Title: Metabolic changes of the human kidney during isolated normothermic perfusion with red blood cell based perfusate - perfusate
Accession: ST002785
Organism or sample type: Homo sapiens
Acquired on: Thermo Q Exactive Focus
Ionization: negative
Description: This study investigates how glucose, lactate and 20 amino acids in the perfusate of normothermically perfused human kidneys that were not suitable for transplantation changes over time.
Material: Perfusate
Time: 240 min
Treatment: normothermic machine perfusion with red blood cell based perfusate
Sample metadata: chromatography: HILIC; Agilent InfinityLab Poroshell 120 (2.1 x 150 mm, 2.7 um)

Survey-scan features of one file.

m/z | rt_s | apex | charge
192.078 | 27 | 4.2e4 | -
151.043 | 27 | 4.0e4 | -
340.796 | 27 | 1.6e5 | -
334.797 | 27 | 9.8e4 | 1
125.900 | 27 | 3.4e4 | -
156.103 | 27 | 3.3e4 | -
316.890 | 28 | 1.4e5 | -
337.796 | 28 | 1.0e5 | -
339.796 | 28 | 7.1e4 | -
342.798 | 28 | 6.9e4 | -
214.082 | 28 | 2.9e4 | -
95.980 | 28 | 8.0e4 | -
194.856 | 28 | 5.9e4 | -
174.887 | 28 | 4.7e4 | -
143.915 | 30 | 5.0e4 | -
264.944 | 30 | 3.9e4 | -
341.795 | 30 | 2.8e4 | -
116.072 | 31 | 3.2e4 | -
196.853 | 31 | 6.1e4 | -
125.900 | 32 | 3.1e4 | -
234.872 | 34 | 1.0e5 | -
239.871 | 35 | 6.4e4 | -
157.006 | 36 | 5.2e4 | -
125.900 | 37 | 3.2e4 | -
242.873 | 37 | 6.2e4 | -
196.910 | 37 | 3.3e4 | -
210.088 | 37 | 1.5e5 | -
196.903 | 37 | 1.1e5 | -
236.870 | 37 | 6.1e4 | -
240.871 | 38 | 1.6e5 | -
238.870 | 38 | 1.2e5 | -
287.081 | 38 | 6.5e4 | 1
96.977 | 38 | 5.0e4 | -
83.033 | 39 | 9.7e4 | -
237.871 | 40 | 1.1e5 | -
167.837 | 40 | 1.0e5 | -
125.900 | 41 | 2.9e4 | -
98.967 | 47 | 4.4e4 | -
156.012 | 49 | 3.7e4 | -
235.953 | 49 | 3.0e4 | -
194.939 | 51 | 3.1e4 | -
134.973 | 52 | 9.0e4 | -
276.931 | 52 | 4.5e4 | -
100.985 | 54 | 5.4e4 | -
178.963 | 55 | 3.0e4 | -
172.958 | 55 | 2.7e5 | -
96.986 | 57 | 8.5e4 | -
134.080 | 60 | 3.6e4 | -
666.058 | 60 | 3.5e4 | 1
433.140 | 61 | 4.3e4 | 1
157.976 | 63 | 3.6e4 | -
156.912 | 63 | 3.1e4 | -
200.020 | 64 | 5.0e4 | -
125.900 | 65 | 3.1e4 | -
321.210 | 65 | 6.5e4 | -
197.020 | 66 | 3.4e4 | -
151.040 | 67 | 2.2e5 | 1
337.205 | 67 | 6.5e4 | 1
222.077 | 67 | 4.3e4 | -
279.163 | 67 | 7.3e4 | -
203.002 | 67 | 5.2e4 | -
381.231 | 67 | 4.3e4 | -
350.124 | 67 | 2.9e4 | -
353.200 | 68 | 1.6e5 | 1
188.986 | 68 | 4.3e4 | -
397.226 | 69 | 8.2e4 | 1
183.004 | 69 | 5.4e4 | -
271.984 | 69 | 3.7e4 | -
371.055 | 69 | 3.6e4 | -
223.097 | 69 | 6.5e4 | -
250.145 | 70 | 7.7e4 | -
153.019 | 70 | 3.5e4 | -
160.061 | 70 | 3.1e4 | -
441.252 | 70 | 2.9e4 | -
297.152 | 70 | 2.2e5 | 1
182.009 | 70 | 1.7e5 | -
172.991 | 70 | 1.2e5 | -
217.878 | 70 | 3.6e4 | -
172.025 | 71 | 3.2e4 | -
369.174 | 72 | 3.5e4 | -
315.136 | 72 | 3.4e4 | -
190.859 | 72 | 3.8e4 | -
289.074 | 72 | 3.7e4 | -
146.908 | 73 | 4.5e4 | -
181.917 | 73 | 3.9e4 | -
179.918 | 73 | 7.4e4 | -
178.880 | 73 | 7.3e4 | -
180.878 | 73 | 3.0e4 | -
695.310 | 74 | 2.0e5 | -
214.047 | 75 | 3.5e4 | -
238.077 | 75 | 2.2e5 | 2
432.087 | 75 | 8.2e4 | -
415.146 | 75 | 4.2e4 | -
433.084 | 75 | 4.2e4 | -
176.983 | 75 | 1.3e5 | -
91.022 | 76 | 1.0e5 | -
233.154 | 77 | 1.4e5 | 1
357.068 | 77 | 6.4e4 | -
388.155 | 77 | 5.1e4 | -
388.097 | 77 | 3.2e4 | -
198.954 | 77 | 3.1e4 | -
161.986 | 77 | 3.1e4 | -
138.987 | 77 | 2.8e4 | -
177.128 | 77 | 9.5e4 | -
450.093 | 77 | 2.7e4 | -
242.176 | 77 | 6.0e4 | -
265.181 | 77 | 3.0e4 | -
91.022 | 78 | 2.1e5 | -
129.019 | 78 | 4.0e4 | -
397.351 | 79 | 9.0e4 | -
211.134 | 79 | 8.7e4 | -
194.082 | 79 | 5.4e4 | -
376.074 | 79 | 2.7e4 | -
270.098 | 79 | 4.0e4 | -
196.025 | 79 | 3.1e4 | -
390.076 | 79 | 2.9e4 | -
221.104 | 79 | 2.0e5 | -
253.075 | 79 | 3.6e4 | -
300.080 | 79 | 3.5e4 | -
254.961 | 79 | 2.8e4 | -
299.080 | 80 | 2.5e5 | -
161.097 | 80 | 2.2e5 | 1
285.207 | 80 | 2.1e5 | 1
255.054 | 81 | 3.4e4 | -
143.008 | 81 | 5.3e4 | -
294.182 | 81 | 3.1e4 | -
260.032 | 81 | 2.9e4 | -
232.993 | 82 | 7.0e4 | -
140.986 | 82 | 6.4e4 | -
696.313 | 83 | 7.3e4 | -
213.124 | 83 | 3.4e4 | -
153.103 | 83 | 6.6e4 | -
209.067 | 83 | 3.0e4 | -
225.571 | 84 | 3.6e4 | -
259.137 | 84 | 1.5e5 | -
152.939 | 84 | 2.9e4 | -
431.087 | 85 | 2.4e5 | -
226.061 | 85 | 1.8e5 | 1
331.264 | 85 | 1.4e5 | -
299.201 | 85 | 3.4e4 | -
191.071 | 85 | 4.4e4 | -
181.917 | 85 | 2.9e4 | -
445.085 | 86 | 1.9e5 | 1
227.059 | 86 | 1.4e5 | -
329.248 | 86 | 1.2e5 | 1
211.046 | 86 | 9.7e4 | -
371.120 | 86 | 7.0e4 | -
417.322 | 86 | 8.7e4 | 1
257.939 | 86 | 8.5e4 | -
390.294 | 86 | 4.6e4 | -
189.861 | 86 | 4.3e4 | -
172.991 | 86 | 8.9e4 | -
381.373 | 86 | 5.6e4 | -
92.034 | 86 | 4.6e4 | -
317.071 | 87 | 3.4e4 | -
389.290 | 87 | 1.6e5 | -
373.062 | 87 | 9.8e4 | -
376.073 | 87 | 4.9e4 | -
433.102 | 87 | 3.5e4 | -
151.040 | 88 | 2.2e5 | -
225.069 | 88 | 1.4e5 | -
169.834 | 88 | 1.2e5 | -
119.061 | 88 | 8.5e4 | -
178.880 | 88 | 8.0e4 | -
235.120 | 88 | 6.4e4 | -
381.173 | 88 | 5.3e4 | -
450.093 | 88 | 4.9e4 | -
203.002 | 88 | 4.8e4 | -
524.111 | 88 | 4.6e4 | -
353.342 | 88 | 3.6e4 | -
267.233 | 88 | 1.7e5 | 1
192.911 | 88 | 1.5e5 | -
141.011 | 88 | 1.5e5 | -
145.077 | 88 | 1.3e5 | -
212.002 | 88 | 1.1e5 | -
146.025 | 88 | 9.4e4 | -
383.189 | 88 | 6.9e4 | -
367.358 | 88 | 6.4e4 | -
365.342 | 88 | 6.3e4 | -
359.083 | 88 | 5.9e4 | -
131.061 | 88 | 5.6e4 | -
130.957 | 88 | 4.1e4 | -
118.005 | 88 | 3.9e4 | -
287.044 | 88 | 3.9e4 | -
169.050 | 88 | 1.8e5 | -
359.047 | 88 | 1.7e5 | -
387.097 | 88 | 1.5e5 | 1
246.075 | 88 | 1.5e5 | -
240.132 | 88 | 1.5e5 | -
119.947 | 88 | 1.0e5 | -
411.384 | 88 | 1.0e5 | -
242.056 | 88 | 8.8e4 | -
337.311 | 88 | 8.3e4 | -
96.986 | 88 | 8.1e4 | -
137.072 | 88 | 7.5e4 | -
285.064 | 88 | 7.3e4 | -
521.083 | 88 | 7.1e4 | -
171.831 | 88 | 6.4e4 | -
452.072 | 88 | 5.8e4 | -
330.919 | 88 | 5.1e4 | -
332.267 | 88 | 4.9e4 | -
521.315 | 88 | 4.3e4 | -
191.108 | 88 | 3.9e4 | -
154.063 | 88 | 3.5e4 | -
317.224 | 88 | 3.4e4 | -
305.248 | 89 | 2.5e5 | 1
307.264 | 89 | 2.4e5 | 1
329.269 | 89 | 2.1e5 | -
138.019 | 89 | 1.3e5 | -
301.217 | 89 | 1.2e5 | -
295.264 | 89 | 1.1e5 | -
447.296 | 89 | 9.9e4 | -
324.052 | 89 | 8.5e4 | -
230.013 | 89 | 8.3e4 | -
305.175 | 89 | 8.2e4 | -
397.368 | 89 | 8.2e4 | -
375.220 | 89 | 8.2e4 | -
563.504 | 89 | 7.3e4 | -
286.202 | 89 | 6.0e4 | -
397.332 | 89 | 5.9e4 | -
357.937 | 89 | 5.6e4 | -
341.269 | 89 | 2.2e5 | 1
389.076 | 89 | 2.0e5 | -
431.207 | 89 | 2.0e5 | 1
161.097 | 89 | 1.7e5 | -
125.061 | 89 | 1.5e5 | -
365.267 | 89 | 1.4e5 | -
539.504 | 89 | 1.3e5 | -
100.933 | 89 | 1.2e5 | -
537.488 | 89 | 1.2e5 | 1
565.520 | 89 | 1.1e5 | 1
301.060 | 89 | 9.7e4 | -
363.251 | 89 | 9.4e4 | -
181.035 | 89 | 8.9e4 | -
449.312 | 89 | 8.7e4 | -
267.054 | 89 | 8.1e4 | -
341.175 | 89 | 8.0e4 | -
226.066 | 89 | 7.4e4 | -
439.379 | 89 | 7.3e4 | -
355.158 | 89 | 6.8e4 | -
391.073 | 89 | 6.5e4 | -
567.535 | 89 | 6.4e4 | -
495.299 | 89 | 6.2e4 | -
270.088 | 89 | 5.7e4 | -
303.144 | 89 | 5.1e4 | -
542.317 | 89 | 5.0e4 | -
523.330 | 89 | 4.8e4 | -
161.072 | 89 | 4.5e4 | -
301.238 | 89 | 2.6e5 | -
298.046 | 89 | 2.5e5 | -
301.022 | 89 | 2.2e5 | -
245.894 | 89 | 2.1e5 | -
301.006 | 89 | 2.0e5 | -
337.236 | 89 | 2.0e5 | -
91.022 | 89 | 2.0e5 | -
216.880 | 89 | 1.6e5 | -
380.032 | 89 | 1.4e5 | -
375.024 | 89 | 1.4e5 | -
511.473 | 89 | 1.4e5 | -
144.045 | 89 | 1.4e5 | -
421.281 | 89 | 1.3e5 | -
242.038 | 89 | 1.0e5 | -
218.876 | 89 | 9.6e4 | -
113.926 | 89 | 6.7e4 | -
318.228 | 89 | 6.1e4 | -
358.992 | 89 | 5.9e4 | -
463.095 | 89 | 4.9e4 | -
333.131 | 89 | 4.7e4 | -
339.159 | 89 | 4.4e4 | -
325.238 | 89 | 4.4e4 | -
360.046 | 89 | 4.2e4 | -
317.054 | 90 | 2.0e5 | -
420.419 | 90 | 1.8e5 | -
538.642 | 90 | 1.8e5 | -
434.182 | 90 | 1.6e5 | -
195.139 | 90 | 1.6e5 | -
349.352 | 90 | 1.4e5 | -
536.627 | 90 | 1.4e5 | -
169.087 | 90 | 1.1e5 | -
357.013 | 90 | 9.9e4 | -
267.078 | 90 | 9.2e4 | -
377.003 | 90 | 8.9e4 | -
187.097 | 90 | 8.8e4 | -
270.399 | 90 | 7.7e4 | -
197.030 | 90 | 7.7e4 | -
433.011 | 90 | 6.6e4 | -
249.185 | 90 | 6.2e4 | -
317.000 | 90 | 5.8e4 | -
213.186 | 90 | 2.6e5 | -
309.171 | 90 | 2.3e5 | -
447.348 | 90 | 2.2e5 | -
248.080 | 90 | 2.2e5 | -
238.342 | 90 | 2.0e5 | -
508.743 | 90 | 2.0e5 | -
226.007 | 90 | 1.9e5 | -
137.024 | 90 | 1.7e5 | -
302.984 | 90 | 1.4e5 | -
299.369 | 90 | 1.3e5 | -
335.367 | 90 | 1.0e5 | -
312.379 | 90 | 9.6e4 | -
243.036 | 90 | 9.3e4 | -
425.364 | 90 | 8.8e4 | -
521.421 | 90 | 8.7e4 | -
237.149 | 90 | 7.9e4 | -
541.456 | 90 | 7.7e4 | -
155.071 | 90 | 7.6e4 | -
167.107 | 90 | 7.6e4 | -
197.154 | 90 | 7.0e4 | -
173.082 | 90 | 6.6e4 | -
567.463 | 90 | 5.9e4 | -
303.038 | 90 | 4.9e4 | -
209.118 | 90 | 4.7e4 | -
285.028 | 90 | 4.2e4 | -
467.374 | 90 | 2.7e5 | 1
271.228 | 90 | 2.5e5 | -
539.431 | 90 | 2.5e5 | 1
269.212 | 90 | 2.5e5 | -
329.152 | 90 | 2.2e5 | -
220.146 | 90 | 1.9e5 | -
465.358 | 90 | 1.8e5 | -
201.149 | 90 | 1.8e5 | -
537.415 | 90 | 1.8e5 | 1
183.139 | 90 | 1.6e5 | -
249.113 | 90 | 1.6e5 | -
493.389 | 90 | 1.5e5 | -
378.191 | 90 | 1.4e5 | -
145.050 | 90 | 1.4e5 | -
495.405 | 90 | 1.4e5 | -
311.223 | 90 | 1.3e5 | -
449.364 | 90 | 1.2e5 | -
222.315 | 90 | 1.2e5 | -
143.071 | 90 | 1.2e5 | -
169.123 | 90 | 1.2e5 | -
575.468 | 90 | 1.2e5 | -
463.342 | 90 | 1.1e5 | -
187.134 | 90 | 1.1e5 | -
591.462 | 90 | 1.1e5 | -
244.137 | 90 | 1.1e5 | -
173.118 | 90 | 1.0e5 | -
370.060 | 90 | 9.2e4 | -
447.134 | 90 | 9.1e4 | -
308.060 | 90 | 9.0e4 | -
213.149 | 90 | 8.8e4 | -
511.400 | 90 | 8.7e4 | -
517.390 | 90 | 8.5e4 | -
258.152 | 90 | 8.3e4 | -
250.343 | 90 | 8.3e4 | -
439.343 | 90 | 8.3e4 | -
573.451 | 90 | 8.2e4 | -
185.118 | 90 | 8.2e4 | -
395.207 | 90 | 7.9e4 | -
155.107 | 90 | 7.7e4 | -
295.227 | 90 | 7.5e4 | -
491.375 | 90 | 7.4e4 | -
437.327 | 90 | 7.4e4 | -
473.364 | 90 | 7.1e4 | -
555.154 | 90 | 7.0e4 | -
221.082 | 90 | 7.0e4 | -
271.155 | 90 | 6.8e4 | -
391.285 | 90 | 6.6e4 | -
215.165 | 90 | 6.5e4 | -
389.136 | 90 | 6.5e4 | -
183.102 | 90 | 6.2e4 | -
263.319 | 90 | 5.4e4 | -
239.871 | 90 | 5.2e4 | -
364.056 | 90 | 5.1e4 | -
211.097 | 90 | 4.9e4 | -
451.342 | 90 | 4.8e4 | -
313.238 | 91 | 1.1e5 | -
75.009 | 91 | 1.1e5 | -
519.405 | 91 | 1.0e5 | -
217.144 | 91 | 9.0e4 | -
253.144 | 91 | 6.6e4 | -
173.009 | 91 | 6.3e4 | -
183.015 | 91 | 1.3e5 | -
96.976 | 91 | 8.6e4 | -
147.066 | 91 | 6.8e4 | -
315.181 | 91 | 6.5e4 | -
173.072 | 91 | 5.9e4 | -
348.104 | 91 | 5.7e4 | -
185.082 | 91 | 5.5e4 | -
150.056 | 91 | 1.5e5 | -
98.972 | 92 | 5.0e4 | -
142.996 | 92 | 3.7e4 | -
315.041 | 92 | 2.9e4 | -
236.971 | 92 | 1.1e5 | -
235.973 | 92 | 9.9e4 | -
182.988 | 92 | 3.8e4 | -
577.135 | 92 | 3.0e4 | -
123.012 | 93 | 3.9e4 | -
146.908 | 93 | 9.0e4 | -
154.947 | 93 | 3.9e4 | -
186.973 | 94 | 2.8e4 | -
123.902 | 94 | 1.9e5 | -
186.077 | 94 | 7.4e4 | -
214.047 | 94 | 5.4e4 | -
164.056 | 94 | 4.3e4 | -
156.944 | 94 | 3.2e4 | -
99.006 | 95 | 1.5e5 | -
247.990 | 95 | 1.1e5 | -
